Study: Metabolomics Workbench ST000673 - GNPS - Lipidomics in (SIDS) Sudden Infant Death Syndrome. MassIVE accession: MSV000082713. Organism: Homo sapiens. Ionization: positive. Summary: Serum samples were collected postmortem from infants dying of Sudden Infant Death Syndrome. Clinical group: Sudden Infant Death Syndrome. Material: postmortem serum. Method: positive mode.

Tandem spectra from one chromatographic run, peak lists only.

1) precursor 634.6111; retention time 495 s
++++, > 50 % | 616.5987
+++, 15–50 % | 634.6097; 250.2526
++, 4–15 % | 598.5884; 264.2699; 262.2530

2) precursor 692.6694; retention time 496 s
++++, > 50 % | 692.6648
++, 4–15 % | 675.5540; 675.4872; 674.6431; 657.5750; 656.6366; 593.5999; 577.5222; 59.0637
+, ≤ 4 % | 675.5931; 674.5626; 657.6099; 657.5458; 616.6107; 616.5757; 615.6255; 594.5966; 505.4389; 503.4117; 489.4113; 475.3618; 418.3462; 415.3463; 413.2591; 401.3329; 397.2997; 396.3662; 395.3314; 395.3109; 379.2767; 340.3100; 339.2979; 339.2784; 338.2847; 319.2692; 282.2831

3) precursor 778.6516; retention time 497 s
++++, > 50 % | 778.6545
+++, 15–50 % | 760.5850; 743.6253; 479.3725
++, 4–15 % | 761.6273; 561.4537; 533.4134; 505.3924; 473.3319; 467.4051
+, ≤ 4 % | 725.6104; 637.5613; 603.5342; 589.4709; 577.5169; 533.4310; 491.3390; 277.2202; 221.0471

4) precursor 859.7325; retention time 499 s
++++, > 50 % | 801.6795
+++, 15–50 % | 184.0730
++, 4–15 % | 786.6020

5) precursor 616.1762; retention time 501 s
++++, > 50 % | 616.1760
+++, 15–50 % | 581.5390
++, 4–15 % | 580.5350; 557.1631; 343.3116; 342.3081; 341.3036; 315.2810; 314.2780; 313.2745
+, ≤ 4 % | 599.5516

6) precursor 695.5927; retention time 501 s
++++, > 50 % | 695.5883
+++, 15–50 % | 580.5358
++, 4–15 % | 59.0634
+, ≤ 4 % | 635.4883

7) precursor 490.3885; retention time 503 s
++++, > 50 % | 490.3851; 100.1137
+++, 15–50 % | 417.3702; 361.3117
++, 4–15 % | 391.2893; 149.0222; 83.0884
+, ≤ 4 % | 473.4431; 88.1144

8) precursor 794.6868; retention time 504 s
++++, > 50 % | 794.6782
+++, 15–50 % | 184.0732
++, 4–15 % | 759.6379; 605.5396; 577.5228; 503.4046; 495.3988; 494.3955; 264.2733
+, ≤ 4 % | 792.1001; 792.0247; 753.3608; 741.6281; 735.4966; 735.4431; 645.5336; 632.6511; 632.6104; 614.6138; 611.6033; 604.5345; 522.4425; 521.4091; 497.4100; 493.4128; 493.3795; 477.4017; 477.3809; 313.2707; 132.1394

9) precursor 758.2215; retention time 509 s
++++, > 50 % | 758.2206
+++, 15–50 % | 281.0513
++, 4–15 % | 503.1069; 429.0882; 415.0377; 355.0691; 341.0186; 184.0733
+, ≤ 4 % | 741.1926; 326.9705; 295.1034; 267.0006; 221.0831; 207.0318; 147.0659

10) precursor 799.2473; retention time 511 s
++++, > 50 % | 799.2441; 184.0733
+++, 15–50 % | 782.6266; 782.5579; 781.5441; 760.5874
++, 4–15 % | 784.5625; 782.5900; 781.6279; 780.5800; 780.5491; 778.6049; 759.6252; 759.5833; 756.5601; 723.5029; 59.0610
+, ≤ 4 % | 781.5727; 758.5782

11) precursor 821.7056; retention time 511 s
++++, > 50 % | 821.7046
++, 4–15 % | 762.6324; 638.6374
+, ≤ 4 % | 815.6932; 804.6812; 804.5670; 803.6973; 763.5992; 763.5732; 762.5507; 734.5640; 638.5732; 608.6243; 184.0742; 59.0639

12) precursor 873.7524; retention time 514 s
++++, > 50 % | 815.6994
+++, 15–50 % | 184.0729
++, 4–15 % | 786.5996

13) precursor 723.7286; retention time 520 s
++++, > 50 % | 723.7313
+++, 15–50 % | 618.6163; 370.3538; 369.3520; 88.1133
++, 4–15 % | 636.6253; 624.6292; 264.2679
+, ≤ 4 % | 688.5801; 670.5724; 606.6127; 600.6031; 320.2336; 319.2262; 301.2141; 59.0628

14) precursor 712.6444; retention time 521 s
++++, > 50 % | 712.6420
+++, 15–50 % | 74.0984
+, ≤ 4 % | 694.6815; 369.3434; 88.1147

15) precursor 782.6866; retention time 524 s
++++, > 50 % | 782.6832; 184.0728
+++, 15–50 % | 723.4921; 599.4990; 565.4766; 537.4501; 523.4673; 509.4178; 495.4380
++, 4–15 % | 765.6322; 723.5461; 593.5192; 577.5155; 549.4853; 541.4247; 522.4606; 467.4078; 463.3808; 461.3600; 437.3538
+, ≤ 4 % | 521.4451; 118.1245

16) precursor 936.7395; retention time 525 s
++++, > 50 % | 936.7333
+++, 15–50 % | 878.7014
++, 4–15 % | 901.7326
+, ≤ 4 % | 933.7258; 876.5968; 851.7078; 851.6712; 838.6750; 836.6238; 792.6223; 599.5043; 184.0724

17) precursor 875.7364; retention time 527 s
++++, > 50 % | 875.7388
+++, 15–50 % | 816.5967; 788.6065
++, 4–15 % | 692.6019; 184.0730
+, ≤ 4 % | 851.6829; 845.6789; 840.7039; 838.6789; 837.7056; 817.7310; 817.7058; 815.5865; 788.6559; 690.6606; 670.6324; 185.0758; 59.0639

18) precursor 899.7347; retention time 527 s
++++, > 50 % | 899.7411
++, 4–15 % | 840.6049; 839.6973; 812.6165; 713.5638
+, ≤ 4 % | 881.8068; 881.7679; 864.7708; 864.7293; 864.6857; 841.7371; 841.6946; 841.6674; 840.5743; 839.6324; 839.5667; 838.7095; 838.6639; 837.6835; 812.5818; 780.6210; 714.5495; 713.6007; 616.5042; 601.5270; 209.0746; 184.0733; 59.0633

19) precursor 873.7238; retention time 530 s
++++, > 50 % | 873.7214; 786.5959
++, 4–15 % | 815.7045; 184.0733

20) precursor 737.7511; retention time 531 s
++++, > 50 % | 737.7466
+++, 15–50 % | 632.6320; 88.1137
++, 4–15 % | 650.6404; 264.2683
+, ≤ 4 % | 614.6222

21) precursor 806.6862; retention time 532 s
++++, > 50 % | 806.6815
+++, 15–50 % | 575.5057; 549.4872; 547.4695; 184.0729
++, 4–15 % | 789.6544; 747.4839; 623.4991; 521.4572
+, ≤ 4 % | 788.7807; 771.6514; 770.6046; 751.5856; 748.6031; 746.5502; 672.6386; 632.6240; 603.5326; 601.5161; 589.4785; 561.4570; 543.4348; 533.4286; 523.4683; 515.4062; 507.4039; 491.4113; 489.3885; 339.2888; 337.2700; 313.2738; 285.2449; 88.1137

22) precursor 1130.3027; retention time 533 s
++++, > 50 % | 1130.2924
+++, 15–50 % | 371.0999
++, 4–15 % | 445.1229; 429.0879; 355.0682
+, ≤ 4 % | 519.1395; 503.1097; 341.0157; 281.0527; 266.9969; 223.0603

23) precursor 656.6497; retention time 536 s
++++, > 50 % | 656.6489
+++, 15–50 % | 439.3779
++, 4–15 % | 467.4082; 411.3458
+, ≤ 4 % | 639.4341; 638.6497; 621.5856; 608.6266; 591.3741; 579.3479; 383.3165; 369.3419; 309.0438

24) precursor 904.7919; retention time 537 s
++++, > 50 % | 631.4921; 605.4758; 577.5170
+++, 15–50 % | 887.7291; 817.7074; 293.2105; 184.0729
++, 4–15 % | 887.5701; 869.7227

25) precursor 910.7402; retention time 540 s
++++, > 50 % | 910.7308
+++, 15–50 % | 893.7210; 613.4807
++, 4–15 % | 875.7153; 615.4969; 611.4667; 601.5176; 599.5020
+, ≤ 4 % | 852.6882; 597.4901; 593.5154; 589.4836; 577.5208; 277.2148

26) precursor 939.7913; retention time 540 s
++++, > 50 % | 904.7449; 852.6844
+++, 15–50 % | 184.0731
++, 4–15 % | 921.8094; 881.7097; 602.5204

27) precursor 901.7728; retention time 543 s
++++, > 50 % | 814.6501
+++, 15–50 % | 786.6009; 184.0719
++, 4–15 % | 842.6050; 813.6774; 689.5693; 88.1125

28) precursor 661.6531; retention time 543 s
++++, > 50 % | 626.6121
+++, 15–50 % | 661.6480
++, 4–15 % | 360.3495; 346.3356

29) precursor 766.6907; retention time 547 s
++++, > 50 % | 766.6889
+++, 15–50 % | 74.0984
+, ≤ 4 % | 764.1447; 566.4312; 565.4213; 462.3722; 184.0722; 100.1134

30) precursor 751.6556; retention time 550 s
++++, > 50 % | 751.6553
++, 4–15 % | 59.0637
+, ≤ 4 % | 519.4409; 439.3758; 88.1132

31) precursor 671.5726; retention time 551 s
++++, > 50 % | 671.5737; 369.3520
+++, 15–50 % | 636.6012
++, 4–15 % | 640.6244; 398.3719; 397.3677; 370.3354; 367.3341; 314.2752; 313.2750; 303.2368; 147.1170

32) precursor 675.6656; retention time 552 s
++++, > 50 % | 640.6263
+++, 15–50 % | 642.6666; 360.3512
++, 4–15 % | 675.6630; 658.6382; 642.2875

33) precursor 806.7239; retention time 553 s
++++, > 50 % | 806.7175
+++, 15–50 % | 88.1138
++, 4–15 % | 603.5353; 575.5033; 547.4715
+, ≤ 4 % | 549.4895; 521.4576; 519.4407; 184.0736

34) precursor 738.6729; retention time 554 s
++++, > 50 % | 521.4474; 520.4442; 441.3847; 440.3819
+++, 15–50 % | 577.5101; 549.4775; 548.4757; 519.4409; 493.4171; 492.4132; 465.3866; 439.3764
++, 4–15 % | 721.6216; 680.6196; 576.5054; 523.4625; 522.4599; 495.4308; 494.4282; 491.4098; 469.4156; 468.4127; 467.4026; 464.3824; 438.3683; 437.3601

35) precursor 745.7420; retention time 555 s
++++, > 50 % | 745.7390; 88.1137
++, 4–15 % | 727.6270; 517.4281; 467.4132; 88.0769
+, ≤ 4 % | 604.5352; 545.4449

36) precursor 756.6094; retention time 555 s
++++, > 50 % | 756.6070
+++, 15–50 % | 696.5842; 337.2411
+, ≤ 4 % | 416.3171; 397.2986; 184.0755

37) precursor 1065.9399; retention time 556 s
++++, > 50 % | 640.6270; 391.2852
+++, 15–50 % | 1065.9293; 675.6613
++, 4–15 % | 767.6208; 658.6409; 360.3548; 279.1581; 167.0341; 149.0241

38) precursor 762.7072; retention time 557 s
++++, > 50 % | 545.4550; 517.4241; 467.4087; 465.3942
+++, 15–50 % | 745.6335; 727.6238; 601.5196; 573.4879; 519.4414; 491.4101; 489.3950; 463.3793; 261.2222
++, 4–15 % | 547.4741; 493.4256; 439.3793; 317.2487; 257.2119; 183.1751

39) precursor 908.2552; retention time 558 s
++++, > 50 % | 908.2591
+++, 15–50 % | 599.5025; 597.4884
++, 4–15 % | 891.7077; 431.0859; 430.0877; 429.0892; 355.0728
+, ≤ 4 % | 891.2275; 873.6920; 611.4690; 505.1032; 357.0686; 356.0750; 343.0154; 342.0174; 341.0180; 337.2693; 283.0505; 282.0506; 281.0533; 221.0858; 207.0329; 184.0726; 88.1158

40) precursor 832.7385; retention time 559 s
++++, > 50 % | 832.7294; 521.4567
+++, 15–50 % | 88.1138
++, 4–15 % | 815.6752; 575.5038
+, ≤ 4 % | 573.4890
